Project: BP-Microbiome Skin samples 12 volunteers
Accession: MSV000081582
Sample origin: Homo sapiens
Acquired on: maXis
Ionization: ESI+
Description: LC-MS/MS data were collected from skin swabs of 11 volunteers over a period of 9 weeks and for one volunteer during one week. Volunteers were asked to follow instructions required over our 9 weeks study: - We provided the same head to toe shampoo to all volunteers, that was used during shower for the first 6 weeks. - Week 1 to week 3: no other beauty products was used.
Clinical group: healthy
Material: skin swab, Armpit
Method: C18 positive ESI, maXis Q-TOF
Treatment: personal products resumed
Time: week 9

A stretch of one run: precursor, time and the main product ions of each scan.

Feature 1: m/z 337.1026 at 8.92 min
[337.1057(999);177.0053(363);266.1699(302);151.0907(264);95.0833(231);161.9676(226);223.2446(193);166.9232(189);184.9150(160);216.9190(160)]

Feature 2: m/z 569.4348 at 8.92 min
[173.1515(999);115.1103(513);214.1503(495);233.1764(472);89.0603(344);127.1119(344);175.1289(298);552.4880(298);227.8361(289);283.8306(289)]

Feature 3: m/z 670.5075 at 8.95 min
[670.5129(999);305.2905(701);284.2653(686);131.0733(618);600.3622(572);160.0555(549);333.1980(503);336.9350(496);583.4210(480);279.0748(473)]

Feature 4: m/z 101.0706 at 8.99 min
[101.0715(999);100.9475(312);101.4715(128);101.0934(106)]

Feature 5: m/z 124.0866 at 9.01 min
[124.0870(999);90.8609(32)]

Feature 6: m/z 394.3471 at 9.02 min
[394.3412(999);226.9510(557);163.0447(255);375.8104(251);134.0948(238);133.0793(234);169.9184(234);190.9017(234);172.1151(225);346.7965(213)]

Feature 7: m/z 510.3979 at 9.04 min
[326.9429(999);208.9134(912);343.8817(854);463.7669(854);464.7049(854);216.9263(840);343.1854(825);284.8094(767);416.4096(767);118.9762(724)]

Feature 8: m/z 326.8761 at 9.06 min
[158.9680(999);107.9702(611);90.9765(527);231.9989(518);267.0919(490);287.1425(481);102.0731(472);325.3203(472);176.9816(444);248.7440(426)]

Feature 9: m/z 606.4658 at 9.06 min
[173.1527(999);255.2318(881);236.1931(859);301.2232(795);269.7180(774);115.1117(741);117.0912(741);101.0974(687);272.6959(687);191.1600(666)]

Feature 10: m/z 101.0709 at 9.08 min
[101.0734(999);101.2593(149)]

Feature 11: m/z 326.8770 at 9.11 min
[158.9618(999);90.9784(804);264.8969(496);207.1330(429);137.1297(335);284.9638(322);120.9882(315);311.2100(221)]

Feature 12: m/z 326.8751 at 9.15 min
[158.9639(999);190.9045(409);325.2308(361);261.8998(337);306.1946(337);91.9805(331);258.8173(325);218.9146(307);287.8707(307);300.8301(307)]

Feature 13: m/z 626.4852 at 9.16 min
[626.4818(999);534.5994(612);283.2590(570);268.2465(500);98.9166(408);307.2216(408);499.8513(401);177.1218(394);133.0862(387);255.2320(387)]

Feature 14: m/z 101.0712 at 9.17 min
[101.0713(999);101.1093(175)]

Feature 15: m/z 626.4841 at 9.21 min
[626.4904(999);283.2681(594);221.1376(524);624.1186(454);340.8323(447);488.7749(433);286.1191(426);89.0546(419);566.6841(419);240.2274(405)]

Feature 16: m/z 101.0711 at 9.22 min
[101.0707(999);99.0055(319)]

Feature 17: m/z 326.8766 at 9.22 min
[158.9653(999);90.9773(852);260.9483(596);299.2115(558);282.8235(434);135.1165(426);252.8302(395);230.8919(387);256.8987(387);192.9451(380)]

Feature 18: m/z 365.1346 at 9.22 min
[365.1357(999);169.1935(475);252.8776(433);184.8904(419);226.9474(384);230.8768(370);90.9765(321);202.9005(314);347.2742(307);361.2937(307)]

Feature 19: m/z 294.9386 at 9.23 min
[158.9601(999);192.1369(473);90.9772(445);226.9516(370);80.9452(341);226.9818(318);208.0896(271);238.9107(179)]

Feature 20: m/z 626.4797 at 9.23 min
[239.9380(999);99.1163(929);257.2429(929);336.0163(887);221.1407(858);414.8251(844);205.1066(774);177.1111(732);284.8079(732);490.6933(717)]

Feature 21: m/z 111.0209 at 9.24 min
[106.0127(999);111.0217(682);109.0138(285)]

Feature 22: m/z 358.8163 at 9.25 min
[190.8990(999);187.8951(559);105.0325(464);163.0768(424);184.8935(416);357.2359(408);245.0178(384);251.1988(368);319.1577(360);188.9020(352)]

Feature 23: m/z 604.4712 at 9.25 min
[283.2604(999);298.7446(785);117.0898(641);604.4709(627);424.3250(565);132.9876(517);173.1564(510);233.1691(469);596.9630(469);291.2126(462)]

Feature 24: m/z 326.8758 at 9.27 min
[158.9644(999);90.9778(989);176.9738(331);261.9096(326);210.0848(316);115.0713(274);114.0564(259);118.0912(243);258.8239(223);107.9641(217)]

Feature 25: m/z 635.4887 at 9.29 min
[173.1528(999);115.1121(583);635.4948(573);626.9899(480);327.7595(465);269.7171(447);627.9819(359);117.0927(351);231.1926(258);226.9502(253)]

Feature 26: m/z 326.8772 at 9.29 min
[158.9669(999);90.9765(811);309.2738(394);238.8832(376);154.9416(341);256.8893(329);117.0866(323);97.0668(288);225.1169(282);206.9271(276)]

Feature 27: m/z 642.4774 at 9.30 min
[642.4796(999);640.4441(635);640.9459(611);309.2760(592);330.2367(530);227.1983(524);168.1093(475);389.7687(438);283.2600(419);640.8018(419)]

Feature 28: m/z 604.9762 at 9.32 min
[284.2643(999);133.0838(786);283.2603(704);284.8127(672);598.4691(598);330.2509(540);116.1141(524);367.2388(524);280.7111(508);298.7405(508)]

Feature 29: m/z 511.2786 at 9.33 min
[142.9384(999);192.8981(254);465.7081(254);144.9455(242);120.9882(238);90.9756(234);163.9088(234);236.2357(219);185.9490(215);394.8279(211)]

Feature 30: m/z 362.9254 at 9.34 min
[361.1461(999);361.2368(970);158.9613(811);184.8878(811);226.9507(724);140.0643(695);90.9746(680);297.9335(637);341.9378(594);185.8839(550)]

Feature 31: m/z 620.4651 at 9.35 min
[227.1954(999);216.9274(459);177.0971(427);228.2112(427);287.7657(396);610.9340(396);193.2488(383);311.2658(383);284.9031(377);171.1175(371)]

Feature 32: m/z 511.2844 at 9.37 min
[142.9388(999);511.2920(451);226.9527(371);113.1176(342);369.3483(331);308.9623(320);337.7966(314);306.8961(291);465.7746(291);320.8642(285)]

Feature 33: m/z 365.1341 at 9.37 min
[365.1326(999);184.8864(364);348.3305(272);182.8984(251);144.1376(215);338.8680(215);226.9491(201);161.1286(162);158.9608(145);180.8716(145)]

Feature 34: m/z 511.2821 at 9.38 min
[142.9374(999);143.9398(210);89.0622(191);239.0305(188);381.3452(188);144.9384(182);256.2618(163);315.2877(163);162.9406(142);184.8865(142)]

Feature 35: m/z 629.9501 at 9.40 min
[173.1535(999);117.0918(587);261.2053(563);231.1948(502);269.7261(483);369.2744(421);309.2886(383);226.9468(350);214.9006(341);352.3222(331)]

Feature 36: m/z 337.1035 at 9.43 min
[337.1035(999);175.0720(212);276.2956(186);190.9043(170);203.0533(151);251.8859(151);322.1725(141);295.1881(125);211.0421(77);165.0943(45)]

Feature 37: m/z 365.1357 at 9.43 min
[365.1310(999);298.8746(703);90.9807(550);316.8674(542);128.9563(483);345.2728(466);252.8680(440);227.9561(432);158.9659(381);184.8881(381)]

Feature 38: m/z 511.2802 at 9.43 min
[142.9379(999);342.8466(502);226.9458(455);144.9383(343);184.8919(343);283.1812(337);462.8254(337);155.1840(331);242.8505(296);442.8597(296)]

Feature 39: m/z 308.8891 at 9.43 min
[155.1469(999);140.0714(930);121.1041(846);307.1447(791);242.8522(624);182.8931(597);133.0884(583);171.0161(569);90.9784(513);114.0944(472)]

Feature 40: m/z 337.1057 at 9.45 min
[337.1026(999);90.9747(130);268.9406(122);335.2845(113);298.8784(110);319.2715(108);307.0649(102);237.1137(99);151.0933(51)]

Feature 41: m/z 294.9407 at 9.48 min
[158.9653(999);226.9495(829);90.9769(423);169.1551(341);226.9957(276);91.9825(270);270.8873(241);80.9489(235);205.1668(206);275.1277(194)]

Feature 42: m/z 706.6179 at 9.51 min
[283.2664(999);255.2373(681);175.1063(394);82.9553(373);167.1365(368);452.7159(363);706.6130(348);301.2197(333);451.7310(323);441.4346(313)]

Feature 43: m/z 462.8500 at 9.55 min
[226.9511(999);90.9883(391);218.1124(376);158.9643(309);425.2632(278);395.0146(273);282.8972(268);298.8577(263);256.9626(258);225.0394(252)]

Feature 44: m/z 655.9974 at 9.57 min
[115.1119(999);117.0879(888);173.1542(798);233.1782(555);133.0862(539);284.8095(481);231.1931(428);290.2432(407);298.7441(402);76.0877(370)]

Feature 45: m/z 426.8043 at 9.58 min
[90.9779(999);353.3015(542);85.1037(500);407.3486(465);96.9200(456);242.8413(456);310.8699(431);379.8716(422);276.8148(396);184.8870(379)]

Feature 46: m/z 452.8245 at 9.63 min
[133.0861(999);126.0317(939);405.3448(904);158.9677(844);101.0693(820);216.9242(738);285.8167(714);181.9534(642);223.1139(606);435.1585(595)]

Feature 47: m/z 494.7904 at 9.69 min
[90.9765(999);427.8043(553);294.9389(480);115.1117(420);205.1095(413);357.1567(413);298.8609(393);447.3978(386);271.8200(373);191.1819(366)]

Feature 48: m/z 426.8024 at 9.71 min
[184.8909(999);90.9766(751);213.1118(488);359.8475(457);156.0791(449);312.9725(449);237.0673(426);178.9091(410);248.9663(403);425.2994(403)]

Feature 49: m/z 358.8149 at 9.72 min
[163.0759(999);190.8998(841);258.0179(453);90.9764(434);271.9213(401);168.1400(355);80.9469(348);191.8942(342);282.2484(342);208.8902(283)]

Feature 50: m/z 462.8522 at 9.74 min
[226.9497(999);183.2061(306);200.9542(291);167.1056(277);184.2101(272);198.0789(268);326.8675(263);327.8745(263);90.9758(258);294.9352(249)]

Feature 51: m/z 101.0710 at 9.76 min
[101.0704(999);100.8078(163)]

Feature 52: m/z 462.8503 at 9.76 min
[226.9528(999);158.9668(685);90.9766(510);185.9004(294);403.1868(277);87.9774(224);183.2079(220);324.8903(220);449.3808(220);135.1143(216)]

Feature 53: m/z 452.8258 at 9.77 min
[216.9233(999);256.9587(655);407.0319(574);218.1094(439);284.8111(412);82.9463(371);218.9234(358);133.0885(351);158.9611(338);212.9991(317)]

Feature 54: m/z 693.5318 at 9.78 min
[693.5280(999);115.1112(749);173.1538(727);117.0899(526);301.2185(419);298.7351(375);174.1581(326);231.1959(323);243.1794(309);368.2650(294)]

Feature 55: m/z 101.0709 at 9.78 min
[101.0720(999)]

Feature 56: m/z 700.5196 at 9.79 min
[698.9839(999);698.4861(712);700.5206(646);255.2313(538);256.2326(370);226.9523(259);698.0137(256);117.0544(202);161.0180(202);280.1856(191)]

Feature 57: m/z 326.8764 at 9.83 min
[158.9664(999);159.9626(323);325.2415(323);282.8503(248);258.8876(231);227.1316(227);140.9622(206);267.1406(197);271.0046(197);90.9769(180)]

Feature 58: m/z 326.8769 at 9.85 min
[90.9757(999);158.9616(617);190.8962(459);259.0283(332);168.2176(285);188.1104(213);200.8753(196);246.1486(196);305.9266(196);159.9626(191)]

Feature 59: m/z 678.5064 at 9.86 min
[255.2290(999);101.1003(402);392.7846(335);175.1314(315);90.9746(306);262.9076(306);447.7386(306);308.8927(286);524.6807(286);169.1961(281)]

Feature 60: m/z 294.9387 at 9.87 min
[226.9498(999);90.9767(717);158.9651(507);250.8961(287);182.8957(260);226.1169(232);158.9885(217);236.1134(217);250.8583(194);228.9506(186)]
